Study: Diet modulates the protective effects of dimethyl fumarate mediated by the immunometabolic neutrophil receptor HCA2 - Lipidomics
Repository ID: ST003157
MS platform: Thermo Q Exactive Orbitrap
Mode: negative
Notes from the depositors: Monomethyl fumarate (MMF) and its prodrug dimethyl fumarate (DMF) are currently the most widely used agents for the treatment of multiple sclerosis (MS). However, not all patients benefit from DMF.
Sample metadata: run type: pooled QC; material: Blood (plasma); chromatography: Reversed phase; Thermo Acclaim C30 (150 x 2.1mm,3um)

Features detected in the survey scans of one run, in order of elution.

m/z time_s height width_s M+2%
1658.841 767 1.4e5 13 39
564.538 767 1.1e5 11 -
906.625 767 8.7e4 17 -
627.534 767 6.9e4 8 -
1455.380 767 6.5e4 11 -
1508.796 767 6.3e4 8 -
1726.826 767 5.1e4 10 -
1489.372 767 4.7e4 11 -
1496.887 767 4.1e4 10 -
600.515 767 3.3e4 8 -
879.606 767 3.3e4 10 -
1576.782 767 3.0e4 8 -
853.581 767 2.7e4 7 -
1536.882 768 4.6e4 8 -
953.906 768 2.8e4 8 -
942.569 771 2.4e5 15 -
1010.556 771 1.7e5 12 -
871.621 771 1.6e5 29 -
1078.545 771 1.2e5 15 -
1146.531 771 9.0e4 12 -
939.608 771 7.8e4 11 -
1438.881 771 7.4e4 13 -
1088.498 771 6.1e4 9 -
1214.523 771 6.0e4 9 -
952.525 771 5.5e4 12 -
540.823 771 4.3e4 56 -
1021.517 771 3.7e4 9 -
743.608 774 1.8e5 18 -
1247.309 774 1.1e5 10 -
1348.227 774 9.2e4 10 -
756.592 774 8.0e4 13 -
1346.230 774 7.2e4 10 -
1594.197 776 1.6e5 15 -
820.550 776 1.5e5 11 -
1662.185 776 1.4e5 11 -
1260.441 776 1.0e5 27 -
2242.473 776 9.0e4 11 99
1197.523 776 8.5e4 25 -
1730.172 776 8.3e4 11 -
1242.538 776 8.1e4 29 -
